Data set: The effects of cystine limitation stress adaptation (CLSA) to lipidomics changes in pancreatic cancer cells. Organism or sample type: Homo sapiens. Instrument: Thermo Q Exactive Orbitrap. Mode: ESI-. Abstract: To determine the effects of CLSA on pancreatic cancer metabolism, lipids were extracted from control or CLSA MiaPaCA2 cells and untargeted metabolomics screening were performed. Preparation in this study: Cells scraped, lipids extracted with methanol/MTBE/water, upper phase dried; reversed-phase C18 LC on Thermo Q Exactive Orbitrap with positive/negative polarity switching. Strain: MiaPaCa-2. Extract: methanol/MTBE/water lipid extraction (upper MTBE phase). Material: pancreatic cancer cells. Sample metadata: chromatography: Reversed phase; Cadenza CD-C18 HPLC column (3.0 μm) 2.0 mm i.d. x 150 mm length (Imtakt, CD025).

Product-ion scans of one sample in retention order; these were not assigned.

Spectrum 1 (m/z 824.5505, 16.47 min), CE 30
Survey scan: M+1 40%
58.0789 (20), 74.0545 (25), 78.9595 (33), 168.0441 (34), 227.2023 (876), 228.2054 (22), 253.2176 (999), 254.2201 (24), 277.2173 (102), 279.2328 (152), 283.2505 (25), 303.2334 (390), 329.2486 (185), 402.7018 (22), 753.5606 (25)

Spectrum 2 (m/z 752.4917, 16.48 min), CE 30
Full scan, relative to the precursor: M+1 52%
58.9999 (121), 59.0136 (133), 140.0130 (519), 173.0678 (119), 253.2173 (999), 257.2260 (157), 292.7618 (124), 301.2176 (527), 489.2945 (132), 579.8346 (137), 588.8400 (157), 693.9603 (146)

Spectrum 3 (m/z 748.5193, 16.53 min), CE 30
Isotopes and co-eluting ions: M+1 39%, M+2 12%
168.0438 (40), 199.1711 (166), 224.0695 (16), 227.2022 (999), 228.2051 (29), 253.2176 (426), 281.2484 (86), 478.2937 (29)

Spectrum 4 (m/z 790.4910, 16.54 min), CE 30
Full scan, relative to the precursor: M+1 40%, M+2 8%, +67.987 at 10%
60.9184 (23), 80.9049 (24), 99.8575 (22), 112.9867 (999), 116.0065 (21), 186.1403 (21), 281.2491 (23), 356.0597 (21), 673.1232 (26)

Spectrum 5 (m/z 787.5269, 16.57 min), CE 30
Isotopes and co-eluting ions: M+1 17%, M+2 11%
112.9867 (999), 114.0041 (24), 114.0638 (32), 123.8924 (24), 177.0976 (26), 241.2181 (36), 244.2810 (26), 253.2170 (31), 303.2336 (29), 311.2834 (24), 348.9786 (27), 376.7104 (27), 659.5146 (45), 776.6666 (27)

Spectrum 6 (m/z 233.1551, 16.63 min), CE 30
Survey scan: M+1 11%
83.0508 (14), 233.1550 (999)

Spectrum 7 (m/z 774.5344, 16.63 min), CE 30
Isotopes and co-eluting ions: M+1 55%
168.0441 (30), 224.0697 (17), 253.2175 (999), 254.2213 (28), 460.2847 (11), 478.2932 (23)

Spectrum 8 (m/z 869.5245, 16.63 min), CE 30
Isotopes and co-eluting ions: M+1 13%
71.9703 (32), 78.9594 (168), 96.9706 (46), 116.0225 (27), 141.8857 (30), 152.9967 (358), 190.8323 (29), 223.0016 (183), 241.0123 (612), 259.0217 (57), 259.2428 (47), 267.2330 (999), 297.0381 (50), 303.2332 (851), 307.6962 (30), 380.8246 (33), 403.2263 (199), 411.2727 (29), 554.8713 (30), 565.2797 (186), 734.5875 (29), 869.5238 (146)

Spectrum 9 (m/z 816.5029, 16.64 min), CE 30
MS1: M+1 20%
112.9868 (999), 117.1542 (19), 217.2468 (16), 235.2952 (17), 236.7430 (15), 238.9765 (17), 256.9469 (13), 285.2856 (17), 295.1820 (18), 310.9711 (13), 312.7020 (14), 358.1700 (16), 410.1591 (15), 472.4237 (15), 543.1562 (16), 548.1378 (18), 727.5254 (17), 775.3601 (19), 812.8647 (18)

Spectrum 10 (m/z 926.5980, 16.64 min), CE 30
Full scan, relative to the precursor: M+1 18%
73.9907 (13), 78.9592 (17), 108.1091 (13), 112.9869 (12), 168.0439 (59), 222.1123 (13), 224.0700 (18), 231.2124 (17), 268.2468 (14), 275.1146 (14), 285.2588 (81), 329.2489 (999), 330.2516 (29), 350.3993 (15), 370.8851 (16), 431.7434 (15), 485.5129 (16), 554.3278 (23), 653.6019 (16), 794.8218 (15), 828.9127 (16)

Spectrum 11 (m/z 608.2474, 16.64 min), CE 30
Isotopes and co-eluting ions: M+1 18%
97.0213 (11), 283.2645 (999), 590.9019 (12)

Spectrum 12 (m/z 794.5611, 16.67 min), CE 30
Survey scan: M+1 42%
58.0566 (46), 68.9931 (37), 76.0441 (36), 90.0471 (37), 102.8791 (36), 135.0950 (38), 225.8656 (41), 227.7830 (36), 253.2169 (49), 255.2334 (382), 258.1270 (40), 264.8921 (45), 271.2278 (999), 313.8830 (36), 316.6914 (37), 435.2066 (40), 480.3105 (57), 505.5047 (45), 539.8024 (38), 646.1617 (39), 749.3998 (39), 770.7871 (39)

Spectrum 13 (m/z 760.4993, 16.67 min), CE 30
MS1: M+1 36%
59.9071 (81), 63.9994 (70), 67.8864 (69), 81.0680 (72), 112.9654 (69), 168.0720 (75), 196.0386 (106), 229.1970 (87), 239.2012 (107), 253.2177 (999), 255.0641 (70), 283.2423 (77), 297.2445 (81), 311.2363 (72), 327.2340 (324), 331.3110 (74), 512.7165 (80), 708.2062 (86), 754.5760 (78)

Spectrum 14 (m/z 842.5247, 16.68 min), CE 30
60.0886 (22), 61.9883 (103), 85.0766 (17), 92.9479 (17), 95.0820 (16), 112.9867 (999), 129.1182 (16), 138.0111 (15), 275.2918 (20), 320.6903 (22), 371.6836 (17), 385.1798 (18), 474.2740 (21), 762.1344 (21)

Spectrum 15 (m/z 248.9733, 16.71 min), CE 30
112.9865 (5), 205.0473 (8), 228.9896 (5), 248.9735 (999)

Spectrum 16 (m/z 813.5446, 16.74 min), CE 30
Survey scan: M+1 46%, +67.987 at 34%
73.9726 (23), 112.9867 (999), 113.1138 (31), 156.9407 (22), 190.1502 (22), 203.2283 (22), 225.7676 (23), 230.9490 (27), 309.8095 (24), 404.9019 (27), 612.4349 (23), 685.5336 (25)

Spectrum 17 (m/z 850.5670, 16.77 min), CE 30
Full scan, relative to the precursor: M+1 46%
59.0137 (14), 78.9593 (17), 168.0439 (83), 224.0695 (59), 251.2017 (10), 253.2175 (999), 254.2209 (47), 279.2331 (110), 285.2590 (75), 303.2334 (61), 305.2487 (15), 329.2490 (913), 330.2527 (42), 460.2830 (12), 478.2944 (31), 554.3273 (10)

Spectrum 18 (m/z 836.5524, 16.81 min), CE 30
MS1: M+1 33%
73.0847 (16), 168.0442 (28), 200.0089 (17), 237.1909 (17), 241.2177 (999), 283.2438 (35), 327.2335 (84)

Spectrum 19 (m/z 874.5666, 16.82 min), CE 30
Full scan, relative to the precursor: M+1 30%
86.8795 (84), 93.9035 (86), 147.8479 (98), 168.0431 (103), 211.0430 (93), 230.0235 (112), 279.2334 (999), 283.2432 (102), 303.2329 (447), 327.2340 (232), 356.7582 (101), 550.2675 (105), 626.3050 (109), 705.1878 (107), 724.8187 (109), 732.9966 (122), 738.7489 (100), 867.0184 (112)

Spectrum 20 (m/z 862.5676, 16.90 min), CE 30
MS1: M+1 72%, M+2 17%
68.9543 (79), 78.9595 (13), 168.0440 (33), 224.0698 (33), 267.2330 (999), 268.2363 (42), 283.2433 (64), 327.2334 (118), 557.4535 (10)

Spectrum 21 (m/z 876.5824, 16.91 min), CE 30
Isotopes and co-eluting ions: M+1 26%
61.9669 (12), 111.9218 (11), 154.9375 (12), 162.1674 (12), 168.0442 (30), 224.0700 (17), 227.8459 (21), 249.9548 (15), 279.2331 (999), 280.2365 (19), 285.2585 (18), 303.2323 (24), 305.2502 (38), 322.2479 (12), 329.2492 (232), 338.3339 (12), 584.6542 (13), 808.1246 (13), 835.2081 (15)

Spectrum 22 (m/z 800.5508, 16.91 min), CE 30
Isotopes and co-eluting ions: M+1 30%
58.0688 (15), 60.0168 (16), 69.0003 (151), 78.9593 (22), 168.0442 (30), 253.2176 (999), 254.2208 (37), 255.2325 (15), 279.2331 (557), 440.3067 (16), 478.2994 (18), 533.3716 (17), 552.1539 (18), 630.4835 (19), 638.4649 (19), 645.6632 (17), 678.8250 (16)

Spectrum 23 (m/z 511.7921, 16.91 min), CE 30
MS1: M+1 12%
68.9963 (343), 68.9983 (876), 71.9469 (120), 99.9268 (105), 111.0827 (124), 134.9984 (107), 146.9396 (642), 173.9268 (891), 190.9292 (999), 208.9087 (108), 249.1912 (106), 339.2145 (114)

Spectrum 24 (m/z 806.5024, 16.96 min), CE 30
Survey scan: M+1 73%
57.9043 (33), 67.8888 (30), 78.9594 (572), 96.9705 (75), 101.1357 (29), 133.0672 (27), 149.8794 (31), 152.9968 (999), 229.1975 (44), 255.2334 (807), 256.2370 (32), 283.2430 (302), 327.2333 (654), 391.2254 (43), 395.0139 (31), 463.2259 (51), 481.2355 (60), 531.1331 (32), 633.5707 (35)

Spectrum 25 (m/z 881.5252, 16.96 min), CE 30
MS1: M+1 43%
78.9594 (172), 96.9709 (34), 152.9967 (312), 223.0020 (188), 241.0123 (790), 252.2220 (33), 255.2332 (999), 259.0222 (112), 283.2434 (262), 297.0379 (50), 315.0479 (34), 327.2328 (418), 345.9995 (35), 385.2597 (34), 391.2250 (207), 418.2963 (31), 477.7875 (31), 490.2652 (33), 506.8967 (31), 553.2794 (172), 734.9562 (32), 881.5259 (67)

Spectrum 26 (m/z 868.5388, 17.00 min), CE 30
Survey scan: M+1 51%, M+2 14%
61.9882 (25), 111.0862 (18), 112.9867 (999), 118.9934 (13), 133.0124 (15), 178.9755 (14), 248.8999 (14), 322.8960 (13), 456.4189 (14), 588.5836 (15), 650.4761 (15), 763.2016 (14), 784.5735 (16)

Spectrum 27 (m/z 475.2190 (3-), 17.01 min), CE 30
112.9868 (843), 126.3250 (720), 140.9271 (692), 158.2837 (745), 182.5587 (720), 198.1048 (867), 312.7398 (767), 325.9807 (762), 326.0249 (864), 342.9239 (809), 364.0631 (813), 373.0663 (899), 424.4661 (822), 593.6017 (880), 744.2107 (894), 828.9828 (814), 832.7278 (999)

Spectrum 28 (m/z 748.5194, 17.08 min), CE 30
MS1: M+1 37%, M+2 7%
70.0015 (11), 78.9592 (20), 168.0440 (61), 224.0690 (43), 225.1865 (224), 226.2346 (16), 227.2022 (651), 239.2016 (14), 253.2176 (999), 254.2207 (23), 255.2332 (169), 319.7440 (12), 345.3025 (12), 441.0870 (13), 452.2787 (22), 551.5374 (16), 620.6412 (14), 707.6893 (12)

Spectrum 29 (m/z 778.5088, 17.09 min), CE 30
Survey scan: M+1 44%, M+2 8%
59.0136 (112), 59.9963 (54), 78.9593 (574), 140.0128 (728), 152.9963 (54), 173.0127 (60), 188.0806 (59), 196.0385 (123), 203.7720 (53), 214.0490 (87), 229.1966 (69), 253.2175 (999), 255.2333 (304), 259.8427 (54), 283.2437 (357), 327.2333 (127), 379.6854 (55), 476.4180 (70), 484.8413 (62), 489.5471 (66), 702.6290 (61)

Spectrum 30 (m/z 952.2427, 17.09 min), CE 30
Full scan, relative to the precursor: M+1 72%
91.0229 (999), 93.0022 (104), 112.9866 (117), 149.0104 (300), 165.0415 (787), 166.0412 (57), 223.0286 (689), 224.0292 (71), 234.8686 (57), 290.8723 (61), 329.2496 (87), 494.6791 (63), 600.1061 (72), 665.2200 (60), 685.6241 (63), 731.9871 (59), 741.2820 (54)

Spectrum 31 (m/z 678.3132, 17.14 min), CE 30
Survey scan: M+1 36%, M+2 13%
50.0720 (186), 69.9565 (999), 69.9583 (294), 321.1455 (195), 415.0561 (191), 559.9276 (188), 571.4723 (210)

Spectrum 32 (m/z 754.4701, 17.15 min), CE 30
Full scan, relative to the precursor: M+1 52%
73.8795 (21), 106.0267 (20), 115.9370 (21), 148.0733 (22), 185.8526 (21), 253.2175 (999), 254.2213 (29), 529.2805 (22), 641.0688 (22), 675.8862 (27)

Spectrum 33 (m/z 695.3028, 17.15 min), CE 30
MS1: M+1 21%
61.9882 (999), 92.0147 (15), 104.9910 (15), 124.9632 (16), 136.1492 (19), 210.2444 (16), 255.2327 (19), 558.1892 (18), 565.4155 (17), 585.7623 (20), 627.4149 (19), 647.9569 (16)

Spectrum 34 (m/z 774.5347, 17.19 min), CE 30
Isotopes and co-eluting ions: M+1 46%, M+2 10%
168.0439 (45), 224.0695 (36), 227.2023 (320), 251.2020 (40), 253.2175 (999), 254.2209 (22), 255.2330 (43), 279.2331 (379), 280.2362 (20)

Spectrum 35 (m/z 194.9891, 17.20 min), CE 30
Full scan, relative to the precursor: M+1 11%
92.9299 (21), 130.9936 (999), 131.9968 (17), 151.0774 (16), 154.9934 (18), 194.9895 (20)

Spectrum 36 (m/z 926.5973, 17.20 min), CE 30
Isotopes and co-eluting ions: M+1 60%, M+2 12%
78.9594 (37), 136.8724 (22), 168.0439 (102), 201.7893 (22), 216.2034 (22), 224.0698 (26), 229.1966 (52), 251.2652 (25), 279.9480 (27), 283.2434 (196), 327.2335 (329), 329.2485 (166), 331.2647 (999), 332.2678 (28), 537.2706 (27)

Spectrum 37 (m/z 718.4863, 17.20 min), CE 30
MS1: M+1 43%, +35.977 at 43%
68.8806 (136), 78.9001 (147), 78.9595 (170), 144.8909 (154), 180.0134 (162), 205.9505 (158), 238.9924 (159), 270.3004 (156), 314.0503 (166), 327.2334 (999), 406.4417 (160), 408.2533 (875), 412.1128 (164), 518.0427 (197)

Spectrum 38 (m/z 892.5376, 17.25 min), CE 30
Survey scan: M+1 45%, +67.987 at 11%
74.9602 (22), 112.9867 (999), 158.8095 (21), 182.1286 (18), 241.8960 (19), 274.2038 (19), 476.2892 (20)

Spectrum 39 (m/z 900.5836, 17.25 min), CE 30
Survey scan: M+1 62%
63.9470 (98), 74.0695 (95), 94.9108 (122), 141.0956 (118), 254.7147 (93), 303.2326 (162), 305.2489 (999), 327.2324 (219), 384.4170 (92), 407.6946 (106), 590.8891 (123), 696.5090 (108), 755.7845 (117)

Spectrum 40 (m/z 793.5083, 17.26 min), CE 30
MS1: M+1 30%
64.9102 (131), 84.9325 (130), 255.2332 (999), 283.2426 (188), 327.2344 (278), 435.7404 (159), 495.9230 (134), 497.2390 (134), 564.9965 (156), 574.4452 (159), 743.0497 (165)

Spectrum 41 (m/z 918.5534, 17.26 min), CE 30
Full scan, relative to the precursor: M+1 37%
104.1384 (44), 112.9867 (999), 123.8554 (43), 229.7902 (46), 236.0168 (45), 260.3162 (43), 324.7851 (50), 339.1201 (46), 497.1711 (44)

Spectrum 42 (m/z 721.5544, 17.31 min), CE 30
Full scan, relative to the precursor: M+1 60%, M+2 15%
59.0837 (34), 78.9594 (169), 131.0726 (37), 168.0439 (840), 227.7827 (38), 227.7925 (42), 235.0658 (35), 243.7955 (35), 292.9287 (39), 309.6793 (39), 453.7124 (39), 486.9772 (38), 598.7590 (48), 661.5311 (999), 677.3940 (44)

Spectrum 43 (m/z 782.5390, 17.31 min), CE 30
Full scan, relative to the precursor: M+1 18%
131.9165 (47), 187.9186 (49), 303.2332 (999), 436.2838 (79), 464.2220 (60), 650.0721 (57), 776.6469 (60)

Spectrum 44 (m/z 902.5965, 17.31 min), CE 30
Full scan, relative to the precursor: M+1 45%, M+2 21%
78.9595 (22), 90.0074 (22), 126.9701 (22), 165.1735 (23), 168.0441 (50), 175.1960 (20), 176.8544 (21), 224.0693 (24), 227.8693 (32), 285.2594 (41), 286.1699 (22), 305.2489 (999), 306.2518 (87), 329.2492 (453), 368.7230 (24), 501.7078 (23), 571.6437 (22), 591.0551 (21)

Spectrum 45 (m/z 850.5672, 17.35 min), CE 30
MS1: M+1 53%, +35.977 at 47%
78.9594 (42), 90.0775 (38), 168.0436 (67), 179.8469 (33), 224.0692 (36), 246.0640 (34), 253.2176 (552), 255.2329 (296), 257.2279 (169), 259.2437 (44), 279.2329 (460), 281.2487 (999), 301.2177 (699), 302.2202 (43), 303.2334 (645), 327.8625 (33), 329.2490 (266), 348.9493 (33), 678.1454 (31), 719.3295 (46), 777.8835 (35), 778.0940 (33)

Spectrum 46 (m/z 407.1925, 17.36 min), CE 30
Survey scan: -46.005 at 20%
99.0463 (971), 107.9683 (732), 127.9125 (748), 227.9623 (999), 324.6945 (825), 366.9808 (879)

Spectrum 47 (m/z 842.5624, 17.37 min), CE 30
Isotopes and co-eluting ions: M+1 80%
61.9882 (110), 78.9594 (63), 92.8875 (60), 112.9867 (356), 168.0437 (238), 192.0941 (57), 224.0976 (52), 227.8460 (61), 238.7652 (56), 242.0806 (67), 253.2171 (463), 301.0631 (56), 303.2332 (999), 304.2360 (62), 305.2478 (73), 318.0948 (56), 413.4097 (67), 802.1863 (73)

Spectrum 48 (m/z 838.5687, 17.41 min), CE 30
61.0921 (33), 78.9593 (32), 80.0254 (30), 119.8803 (34), 132.0089 (34), 168.0441 (41), 224.0697 (114), 241.2175 (854), 259.2431 (54), 267.2330 (999), 303.2328 (889), 329.2490 (143), 331.2642 (35), 355.2646 (51), 614.1446 (38), 789.5279 (36)

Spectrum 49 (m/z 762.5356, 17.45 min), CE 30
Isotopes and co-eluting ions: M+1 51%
78.9595 (26), 140.0128 (44), 168.0442 (61), 196.0390 (16), 213.1870 (54), 224.0698 (29), 227.2023 (999), 228.2051 (12), 241.2178 (251), 253.2177 (180), 259.2431 (40), 267.2331 (559), 279.2332 (327), 281.2488 (154), 301.2183 (51), 303.2333 (345), 329.2484 (31), 492.3101 (14)

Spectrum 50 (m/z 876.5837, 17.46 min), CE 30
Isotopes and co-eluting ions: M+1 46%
76.9085 (35), 78.0818 (38), 78.9595 (68), 166.1778 (41), 168.0440 (71), 224.0693 (80), 253.2176 (51), 259.2430 (76), 279.2332 (717), 301.2172 (60), 303.2333 (999), 304.2372 (78), 305.2486 (853), 307.2657 (46), 329.2495 (321), 369.6798 (42), 489.5576 (42), 690.9827 (50), 703.4212 (44), 722.3071 (39)

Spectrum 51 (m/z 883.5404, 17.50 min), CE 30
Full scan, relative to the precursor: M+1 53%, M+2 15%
78.9594 (194), 96.9706 (53), 152.9968 (316), 205.1970 (21), 223.0018 (200), 241.0123 (791), 255.2332 (37), 259.0225 (73), 259.2431 (81), 281.2487 (999), 282.2524 (44), 297.0384 (108), 303.2332 (861), 304.2367 (42), 315.0491 (52), 329.2492 (31), 417.2417 (224), 439.2264 (16), 579.2954 (160), 597.3053 (52), 601.2795 (21), 883.5403 (118)

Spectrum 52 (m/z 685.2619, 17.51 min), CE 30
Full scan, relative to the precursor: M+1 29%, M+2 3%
61.9883 (999)

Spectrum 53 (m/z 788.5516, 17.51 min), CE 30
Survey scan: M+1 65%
78.9595 (11), 168.0439 (49), 224.0698 (15), 239.2018 (46), 241.2179 (85), 253.2176 (999), 254.2205 (19), 267.2330 (801), 268.2369 (13), 279.2330 (155), 281.2483 (12), 329.2491 (75), 492.3106 (14)

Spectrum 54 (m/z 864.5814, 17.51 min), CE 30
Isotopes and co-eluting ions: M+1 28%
95.9687 (16), 119.9998 (18), 123.0150 (18), 123.0200 (17), 168.0437 (29), 224.0695 (31), 263.8538 (18), 267.2331 (999), 329.2489 (577), 363.6748 (17), 401.2752 (18), 458.9449 (17), 554.3300 (24), 576.5912 (19), 730.3563 (19), 832.0666 (20)

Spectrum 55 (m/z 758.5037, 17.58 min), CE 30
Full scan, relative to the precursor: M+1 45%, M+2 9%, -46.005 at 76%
78.9594 (224), 96.9706 (41), 152.9968 (493), 253.2176 (420), 281.2487 (999), 355.9839 (11), 389.2100 (20), 409.8682 (11), 417.2419 (180), 435.2509 (92), 468.3213 (12), 550.2496 (11), 629.4459 (12), 705.8887 (14)

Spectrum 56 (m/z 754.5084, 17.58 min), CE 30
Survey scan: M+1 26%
54.0638 (46), 59.0136 (62), 61.9882 (61), 78.9595 (353), 132.9791 (58), 140.0128 (398), 181.9357 (50), 196.0383 (76), 227.8358 (76), 234.8719 (54), 253.2171 (651), 259.2430 (81), 303.2336 (999), 505.7682 (58), 528.8527 (61)

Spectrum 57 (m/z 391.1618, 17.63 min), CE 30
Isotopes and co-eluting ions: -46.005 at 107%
59.0169 (221), 67.8989 (200), 82.9816 (194), 87.0096 (266), 99.0463 (235), 99.9270 (291), 115.9219 (417), 119.9820 (219), 135.8743 (208), 173.9270 (275), 178.8305 (231), 187.8225 (187), 193.0406 (192), 202.9296 (999), 207.0536 (181), 256.9723 (204), 266.9863 (914), 273.1081 (194), 286.9926 (392), 297.0385 (231)

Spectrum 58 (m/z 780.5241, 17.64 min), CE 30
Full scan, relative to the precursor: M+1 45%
55.0331 (17), 61.9882 (27), 74.9709 (20), 78.9594 (196), 117.9667 (20), 122.0023 (45), 140.0129 (278), 142.0936 (20), 152.9967 (44), 193.0874 (21), 196.0388 (93), 214.0493 (87), 253.2175 (197), 259.2421 (39), 271.2281 (999), 273.8078 (19), 279.2331 (289), 303.2332 (519), 329.2491 (224), 466.3313 (129), 512.7158 (23), 655.8819 (22)

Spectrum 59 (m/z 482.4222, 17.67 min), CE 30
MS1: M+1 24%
71.0825 (158), 78.9191 (143), 173.7884 (148), 174.9160 (141), 189.1727 (136), 208.8203 (150), 227.7973 (188), 268.8271 (195), 395.3905 (159), 420.4298 (999), 464.4196 (740)

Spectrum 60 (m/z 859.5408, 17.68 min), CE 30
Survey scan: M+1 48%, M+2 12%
78.9594 (171), 96.9706 (35), 152.9969 (334), 223.0019 (196), 241.0123 (999), 253.2177 (191), 259.0226 (46), 279.2332 (851), 280.2358 (37), 281.2488 (859), 297.0385 (111), 304.2362 (27), 307.2647 (282), 315.0493 (41), 417.2419 (141), 507.5372 (23), 538.4756 (30), 577.2776 (26), 579.2939 (124), 597.3048 (42), 605.3118 (27), 859.5378 (145)

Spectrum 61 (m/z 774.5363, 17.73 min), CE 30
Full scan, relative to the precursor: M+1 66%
78.9593 (34), 124.0120 (39), 125.9856 (35), 168.0446 (41), 224.0691 (52), 227.2023 (38), 242.8438 (35), 251.2019 (999), 252.2043 (45), 253.2177 (655), 255.2332 (654), 291.7010 (36), 410.8801 (35), 455.1492 (34)

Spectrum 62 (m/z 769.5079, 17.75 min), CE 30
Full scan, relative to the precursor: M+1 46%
78.9594 (16), 152.9970 (135), 160.8835 (19), 171.0074 (32), 246.2277 (20), 255.2331 (517), 259.2423 (100), 303.2334 (999), 310.0655 (18), 518.4019 (21), 577.6902 (20), 639.6398 (20), 651.7972 (18)

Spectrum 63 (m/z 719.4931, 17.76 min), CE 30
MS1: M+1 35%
52.0459 (21), 52.9218 (24), 67.9989 (23), 78.9594 (229), 95.8593 (20), 149.1551 (24), 152.9969 (498), 171.0078 (90), 227.0321 (25), 227.2022 (546), 253.2178 (752), 255.2333 (999), 281.2489 (784), 302.2840 (26), 327.2331 (32), 521.1239 (23), 635.0319 (24)
